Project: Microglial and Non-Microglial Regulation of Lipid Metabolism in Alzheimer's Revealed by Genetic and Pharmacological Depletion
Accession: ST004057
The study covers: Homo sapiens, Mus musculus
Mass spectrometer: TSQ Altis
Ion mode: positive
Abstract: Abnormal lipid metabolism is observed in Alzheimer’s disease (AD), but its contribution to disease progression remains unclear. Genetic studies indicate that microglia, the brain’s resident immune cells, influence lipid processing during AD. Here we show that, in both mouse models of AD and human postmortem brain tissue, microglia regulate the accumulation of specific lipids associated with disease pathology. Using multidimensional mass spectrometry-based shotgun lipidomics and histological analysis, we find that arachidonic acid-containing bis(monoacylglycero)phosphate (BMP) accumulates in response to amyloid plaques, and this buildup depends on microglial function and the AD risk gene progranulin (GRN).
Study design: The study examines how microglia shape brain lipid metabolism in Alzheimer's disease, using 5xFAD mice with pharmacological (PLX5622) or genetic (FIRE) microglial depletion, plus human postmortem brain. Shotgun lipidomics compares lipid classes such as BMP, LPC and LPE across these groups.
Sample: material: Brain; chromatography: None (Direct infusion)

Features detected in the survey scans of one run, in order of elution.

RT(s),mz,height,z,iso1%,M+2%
332,696.8,3.9e5,-,-,-
332,828.9,3.8e5,-,-,-
332,683.7,3.7e5,-,-,-
332,648.2,3.6e5,-,-,-
332,697.7,3.6e5,-,-,-
332,965.9,3.3e5,-,-,-
332,868.7,3.2e5,-,-,-
333,710.8,4.2e5,-,-,-
333,654.6,4.2e5,-,-,-
333,711.6,4.1e5,-,-,-
333,996.5,3.9e5,-,-,-
333,961.2,3.8e5,1,77,-
333,670.7,3.7e5,-,-,-
333,668.5,3.3e5,-,-,-
334,958.7,4.2e5,-,-,-
334,899.5,4.2e5,-,-,-
334,859.7,3.8e5,-,-,-
334,725.4,3.8e5,-,-,-
334,919.8,3.7e5,-,-,-
334,942.1,3.6e5,-,-,-
334,658.2,3.6e5,-,-,-
335,898.1,4.2e5,-,-,-
335,887.4,4.0e5,-,-,-
335,998.5,4.0e5,-,-,-
335,890.0,4.0e5,-,-,-
335,905.8,3.9e5,-,-,-
335,883.1,3.5e5,-,-,-
335,971.0,3.5e5,-,-,-
335,938.8,3.5e5,-,-,-
335,881.7,3.5e5,-,-,-
335,626.7,3.4e5,-,-,-
335,962.9,3.2e5,-,-,-
335,854.0,4.1e5,-,-,-
335,909.5,4.1e5,-,-,-
335,944.2,4.0e5,-,-,-
335,698.1,3.7e5,-,-,-
335,925.6,3.4e5,-,-,-
335,988.6,3.2e5,-,-,-
336,828.1,4.3e5,-,-,-
336,856.0,4.0e5,-,-,-
